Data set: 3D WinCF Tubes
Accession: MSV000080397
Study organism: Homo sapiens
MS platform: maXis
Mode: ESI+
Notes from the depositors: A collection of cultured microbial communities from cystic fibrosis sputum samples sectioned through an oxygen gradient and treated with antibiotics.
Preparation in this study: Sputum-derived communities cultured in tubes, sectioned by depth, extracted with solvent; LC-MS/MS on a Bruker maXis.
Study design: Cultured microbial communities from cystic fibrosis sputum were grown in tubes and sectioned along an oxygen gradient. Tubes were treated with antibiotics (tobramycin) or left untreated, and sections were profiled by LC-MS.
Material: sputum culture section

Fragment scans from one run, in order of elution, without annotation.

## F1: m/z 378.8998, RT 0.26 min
mz;RA
164.9300;100
186.9089;24
288.8587;20
306.8678;16
202.8865;14
142.9468;11
244.8698;10
204.9199;9
96.0470;8
166.8079;7
196.8780;7
167.9498;7
95.0599;7
182.0793;7
116.0686;7
172.1569;7
82.9464;6
156.0949;6
166.9351;6
201.0678;6
158.9222;5
222.8875;5

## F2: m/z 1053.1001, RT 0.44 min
mz;RA
922.0101;100
923.0073;21
136.0618;12
923.0913;6
138.0929;6
132.1027;6
924.0168;5
922.1427;5
190.0109;4
887.6618;4
103.0552;4
922.2050;4
175.0014;4
628.3795;4
890.5662;4
760.1527;4
753.9449;3
772.6059;3
112.8976;3
310.0688;3
928.1517;3
192.0193;2

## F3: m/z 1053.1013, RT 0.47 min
mz;RA
922.0105;100
923.0048;27
132.1008;13
174.0372;5
176.0043;5
924.0195;4
136.0622;4
265.2375;4
190.0096;3

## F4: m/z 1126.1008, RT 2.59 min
mz;RA
205.0959;100
188.0695;75
922.0090;46
189.0783;24
206.1023;20
195.9602;14
1036.9688;13
944.1871;13
200.8123;13
854.0792;13
188.1125;13
839.0589;12
923.0053;11
192.9885;11
198.0780;10
227.0846;10
746.2900;10
108.8639;10
943.9672;10
854.9450;8
204.8664;8
73.0666;7

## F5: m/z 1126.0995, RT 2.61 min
mz;RA
205.0963;100
188.0689;71
922.0134;23
206.1006;16
146.0594;12
158.9363;10
189.1004;10
693.3821;10
207.1021;10
227.0785;8
244.0575;8
522.1851;8
187.9490;8
1099.0540;8
1103.9757;8
191.0823;7
334.1136;7
188.0989;7
209.1047;7
245.9867;7
249.0578;7
189.0777;6

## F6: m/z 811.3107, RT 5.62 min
mz;RA
425.1352;100
426.1371;32
184.0738;19
157.0898;12
482.8369;12
615.9887;12
636.8741;12
427.1335;11
671.1395;11
184.1127;11
656.3851;11
635.1496;11
428.1534;10
424.2601;10
241.0299;10
514.2166;9
285.1842;9
367.2343;9
674.9506;9
147.0167;9
279.1903;9
507.9431;9

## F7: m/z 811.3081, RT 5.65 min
mz;RA
425.1354;100
426.1384;33
427.1378;15
415.8796;5
410.1723;4
381.4330;4
426.2172;3
314.8372;3
409.1684;3
270.9353;3
184.0682;3
370.3990;3
375.7089;3
351.1671;3
360.9909;3
412.1544;3
193.0935;3
421.1273;3
544.2814;3
331.1806;2
508.9605;2
613.0763;2

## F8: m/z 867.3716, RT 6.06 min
mz;RA
453.1655;100
454.1690;31
437.1943;18
455.1674;13
120.0796;7
438.1917;6
456.1638;6
162.0465;5
521.2092;4
321.7065;4
227.1716;4
806.4692;4
453.0922;4
600.0298;4
134.0637;4
199.1454;4
545.0796;4
718.1383;4
104.1032;4
305.2124;4
539.0630;4
611.2421;4

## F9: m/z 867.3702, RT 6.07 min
mz;RA
453.1675;100
455.1691;32
454.1719;19
437.1945;9
438.0751;5
453.2352;5
455.1299;5
273.8652;5
622.7319;4
430.3913;4
117.0924;4
441.6981;4
266.9129;4
251.2053;4
314.1183;4
352.0844;4
310.0378;4
454.3417;4
628.9630;4
438.1975;4
456.1758;4
604.5571;4

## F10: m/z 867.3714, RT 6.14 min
mz;RA
453.1670;100
454.1701;33
455.1706;11
437.1920;5
739.8153;2
451.7984;2
682.1120;2

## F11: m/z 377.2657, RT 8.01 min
mz;RA
182.0836;100
359.3462;47
256.1187;40
168.0373;36
196.0950;36
184.0722;34
233.9567;33
294.1870;33
183.0865;32
195.1208;32
225.0791;31
149.0969;30
307.0801;30
195.0903;30
209.1278;29
263.1234;29
206.9001;28
105.0321;27
126.9631;27
121.0246;26
213.1078;26
327.2314;26

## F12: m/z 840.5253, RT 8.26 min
mz;RA
184.0731;100
783.5663;29
782.5801;28
146.9829;17
577.5227;13
578.5295;13
86.0947;12
331.2165;12
443.2072;11
507.3832;11
446.4060;10
361.0853;10
383.1898;10
572.4434;10
264.2821;10
393.2555;10
656.5072;10
786.6257;10
185.0764;10
268.2751;10
398.4008;10
133.1033;10

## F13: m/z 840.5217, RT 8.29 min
mz;RA
184.0726;100
782.5654;24
578.5263;21
124.9973;20
599.4939;14
185.0741;14
656.5938;12
783.5521;12
724.4880;11
142.1385;10
654.6219;10
838.6156;10
140.0864;9
601.1888;9
519.2592;9
267.9333;9
538.3199;9
577.5164;9
838.5294;9
299.1410;9
702.4670;9
776.5335;9

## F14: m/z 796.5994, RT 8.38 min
mz;RA
184.0729;100
185.0724;14
653.5499;13
739.4980;10
723.5179;10
195.0026;9
661.6209;9
467.2489;9
796.6039;9
173.9953;9
612.5106;9
146.9854;8
627.5103;8
364.0226;8
658.5703;8
759.5391;8
599.4987;8
201.1562;8
733.5189;8
494.5389;8
782.5725;8
163.9550;7

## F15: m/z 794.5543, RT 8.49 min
mz;RA
184.0743;100
535.4376;38
635.5269;22
613.4771;20
617.5078;18
495.4040;17
790.6291;15
605.5472;15
536.4353;14
655.5637;13
277.2189;12
651.5377;12
618.5120;11
636.5416;11
496.4045;11
614.4843;10
147.1157;9
297.2260;9
186.0797;9
519.4463;9
607.5569;9
460.0840;9

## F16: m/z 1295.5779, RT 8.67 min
mz;RA
659.2834;100
660.2867;56
638.3020;30
637.3058;30
655.3294;18
1295.5842;17
581.2395;12
782.5809;12
184.0761;11
702.3202;11
449.3133;8
662.2819;8
704.6031;7
850.6500;7
658.2763;7
659.5118;7
663.6014;7
655.3826;7
659.6529;7
599.4701;7
610.6722;7
740.7457;7

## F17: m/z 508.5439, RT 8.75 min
mz;RA
508.5452;100
257.2652;10
340.3595;7
81.0706;7
243.1888;6
116.1049;6
431.2781;6
184.0749;6
133.0873;6
107.0875;5
388.1673;5
256.2591;5
412.2796;5
183.1053;4
496.6629;4
390.9332;4
494.2691;4
506.5239;4
283.2639;4
451.2871;4
492.3662;4
284.2907;4

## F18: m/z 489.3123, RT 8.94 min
mz;RA
489.3133;100
231.0590;12
356.2554;12
362.1855;12
307.1254;12
148.0864;11
204.1359;11
313.2838;11
253.0928;11
369.3440;11
341.0164;10
105.0709;10
125.0685;10
265.0746;10
323.1378;10
139.0743;9
487.2938;9
166.0974;9
213.1136;9
264.2693;9
363.1584;9
127.1692;8

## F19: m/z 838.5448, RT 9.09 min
mz;RA
184.0725;100
782.5494;13
783.5612;10
185.0753;10
780.5950;10
782.5872;9
146.9781;9
778.6288;8
654.6019;8
835.6675;8
775.5589;8
86.0942;7
778.5882;7
653.7156;7
777.5660;7
566.2000;7
123.1154;7
779.5440;7
633.5522;7
402.2906;6
140.0700;6
142.1242;6

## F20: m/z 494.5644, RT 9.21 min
mz;RA
494.5652;100
242.2536;10
223.1151;6
335.1974;6
307.1150;6
271.3249;5
119.0852;5
453.1091;5
184.0722;5
242.2876;5
336.8408;5
438.3454;5
212.2381;5
270.8634;5
85.1023;4
270.3163;4
415.3529;4
272.3212;4
492.5560;4
196.0911;4
268.3013;4
300.7868;4

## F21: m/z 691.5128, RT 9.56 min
mz;RA
691.5119;100
689.4950;32
552.5090;25
688.4849;24
549.4872;20
551.4994;17
184.0761;16
282.2797;14
265.2851;12
576.4888;11
147.1180;10
462.4661;10
201.1140;10
411.2956;10
138.1382;9
458.0905;9
342.0855;9
277.2111;9
280.2610;9
97.0960;9
177.1164;9
221.2249;9

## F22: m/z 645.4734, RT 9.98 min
mz;RA
645.4767;100
333.2005;17
285.2412;16
85.0652;13
210.0803;13
264.1949;13
184.0668;12
362.2308;12
267.2766;11
312.2853;11
89.0396;11
161.1393;11
156.1469;11
486.3463;11
567.8631;11
133.0850;10
337.2714;10
485.2947;10
443.3120;10
643.5885;10
149.1017;10
264.2677;10

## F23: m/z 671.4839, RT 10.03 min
mz;RA
671.4837;100
319.2225;17
282.2711;15
241.1935;15
339.2893;14
467.3734;13
589.4084;11
200.1643;11
311.2562;11
335.2167;11
389.2322;10
133.1033;10
561.3684;10
652.5101;10
194.1502;10
265.2137;10
313.2696;9
369.1949;9
121.0990;9
237.2213;9
265.2558;9
316.7129;9

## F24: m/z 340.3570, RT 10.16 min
mz;RA
340.3568;100
264.2695;12
107.0620;11
81.0742;11
80.9615;11
99.1122;11
264.1047;10
338.1739;10
100.0843;10
123.1177;10
227.0519;10
125.0086;9
225.0464;9
255.1447;9
280.3077;9
296.1493;9
155.0560;9
214.0986;9
279.1332;9
110.0953;8
88.0764;8
179.0689;8

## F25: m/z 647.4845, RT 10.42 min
mz;RA
647.4870;100
645.4667;28
264.2638;15
335.2224;15
391.2441;15
313.2825;14
336.2220;12
335.2774;9
140.0724;9
262.2523;9
121.1012;8
538.0941;8
292.2283;7
184.0707;7
295.2550;7
310.3002;7
263.2556;6
403.4118;6
533.3762;6
137.1353;6
119.0883;6
139.1118;6

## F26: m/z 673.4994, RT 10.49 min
mz;RA
673.5010;100
335.2185;13
311.2569;11
121.1013;10
391.2462;10
328.2752;7
290.2420;7
141.1025;7
670.6664;7
670.5310;7
583.5120;6
610.6037;6
205.1940;6
266.2736;6
299.3030;6
575.5142;6
321.1329;6
123.1244;6
139.1119;6
312.2961;6
117.0924;6
420.2493;6

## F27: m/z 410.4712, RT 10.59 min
mz;RA
410.4729;100
184.0735;12
186.2201;9
234.1000;9
135.1201;9
309.2318;9
251.1583;9
268.1812;9
295.9835;9
274.1320;8
187.0728;8
160.1141;8
264.2664;8
390.3956;8
175.0775;8
288.2341;8
312.1488;8
176.0731;7
364.1672;7
330.2051;7
205.8923;7
300.3392;7

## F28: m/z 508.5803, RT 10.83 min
mz;RA
506.5184;100
284.2954;78
270.3162;66
106.1351;60
256.3014;56
176.0640;53
105.0708;50
133.0827;50
392.2432;48
89.1053;47
505.3123;45
428.2740;43
438.2206;42
173.1153;41
244.0203;40
467.4134;40
156.1718;38
293.1411;38
322.3378;37
186.1846;37
420.3508;37
239.0896;36

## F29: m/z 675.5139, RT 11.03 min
mz;RA
675.5119;100
673.4976;41
336.2182;22
85.1021;19
575.4399;18
347.2562;18
210.0922;17
311.2603;17
388.3011;16
86.1026;16
87.0440;16
443.3378;16
333.2016;16
365.0213;15
392.2438;15
407.3267;15
424.9080;15
401.2315;14
588.5411;13
579.5338;13
133.0842;13
228.9701;13

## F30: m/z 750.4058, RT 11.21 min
mz;RA
709.3803;100
710.3820;53
184.0739;29
711.3738;27
712.3801;22
377.0048;10
616.5100;10
747.5104;9
315.1866;9
606.5524;9
321.1327;9
117.0665;8
492.2297;8
125.0063;8
159.1219;8
264.9969;8
146.9830;8
295.2176;8
293.1753;8
381.1809;8
412.3322;8
615.5056;8

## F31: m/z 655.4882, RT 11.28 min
mz;RA
655.4888;100
97.1000;18
373.2281;17
340.2534;15
166.1052;15
317.2090;15
522.2855;13
543.3872;13
349.3297;13
358.2732;13
277.1582;13
324.9008;13
176.1046;13
313.1784;13
192.0730;12
599.7963;12
230.0420;12
233.0213;12
418.3646;12
652.4700;12
261.2181;12
150.1425;11

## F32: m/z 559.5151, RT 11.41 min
mz;RA
559.5214;100
322.3462;19
115.0857;12
323.3518;12
515.3994;11
124.0903;11
189.0466;11
229.1146;11
127.0843;11
556.4446;10
147.0122;10
458.4052;10
164.0876;10
310.1573;10
491.4106;10
153.1315;9
158.9643;9
287.9879;9
367.3304;9
151.0771;9
113.0687;9
313.0276;9

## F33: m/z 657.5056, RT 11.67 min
mz;RA
657.5047;100
133.0872;50
265.2641;27
655.4885;27
116.0770;26
112.1192;26
109.0983;24
158.9614;23
259.2393;23
191.1812;23
328.3505;23
218.9274;22
288.9495;22
291.1703;22
97.0999;21
559.4954;21
93.0664;20
321.2406;20
603.5453;20
211.2025;19
422.4154;19
377.3948;19

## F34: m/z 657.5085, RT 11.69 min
mz;RA
657.5044;100
655.4828;29
313.2668;27
339.1255;26
217.1961;25
87.0441;23
107.0857;22
265.1625;22
245.0155;21
297.2984;20
93.0704;19
150.1306;19
442.3091;18
242.9321;18
299.2518;17
655.5283;17
572.5780;17
136.0669;16
221.9206;16
248.1714;16
206.1122;15
560.4753;15

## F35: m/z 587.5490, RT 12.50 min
mz;RA
587.5506;100
234.0422;26
585.5480;20
316.0700;20
256.2909;19
421.3629;19
200.8831;18
585.4820;17
135.1178;16
204.9835;16
584.6078;16
298.0219;16
307.3001;15
354.3974;15
281.0706;14
301.2081;14
566.5527;14
341.2519;13
519.2558;13
241.0056;13
257.2625;13
233.0306;13

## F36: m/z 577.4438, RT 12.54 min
mz;RA
577.4451;100
134.9974;23
365.2725;23
124.0900;22
309.1246;22
176.0622;21
101.0710;20
194.0199;19
133.0986;19
536.5813;19
575.3691;17
158.9638;17
433.3342;16
575.5864;16
539.4042;15
368.2710;15
574.5663;15
256.2680;15
379.6607;15
305.2886;14
366.2862;14
437.3510;14

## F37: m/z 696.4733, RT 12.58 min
mz;RA
560.5009;100
561.4996;54
694.6276;34
528.3995;13
639.5055;10
84.0198;10
115.0748;10
120.9699;9
205.0998;9
597.4756;9
165.0844;8
563.5106;8
199.2071;8
577.5198;8
600.4971;8
309.3415;8
511.1155;8
155.1785;8
183.9967;8
551.4841;8
264.2660;8
680.6000;8

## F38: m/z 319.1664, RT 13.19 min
mz;RA
319.1667;100
213.1127;57
237.1128;41
238.1098;32
278.1391;25
107.0600;17
214.1176;14
249.1133;14
277.1281;12
213.1410;11
209.0816;10
121.0792;10
111.0776;10
236.1053;10
212.1124;9
317.1870;9
218.1134;9
253.1021;9
147.0938;9
223.1061;9
189.0598;9
197.0846;9

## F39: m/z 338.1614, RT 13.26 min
mz;RA
296.1513;100
124.0888;38
218.8628;35
107.0575;33
254.1437;32
214.0987;31
213.1129;29
297.1539;29
295.1625;26
147.0890;25
172.0863;24
255.1143;23
271.1742;19
189.1169;17
215.1089;17
255.1354;16
336.0312;16
240.1080;15
148.0916;15
123.0471;15
296.0480;15
229.1414;14

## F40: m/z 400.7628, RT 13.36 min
mz;RA
184.0735;100
256.0019;52
388.2540;25
115.9442;15
86.1016;14
378.7510;14
283.2771;13
370.2331;13
354.2019;13
90.8778;13
321.1466;12
95.0848;12
360.3338;12
379.7575;12
107.0812;12
280.1475;12
272.9741;11
157.9754;11
370.7317;11
213.9587;11
349.0914;11
246.9852;11
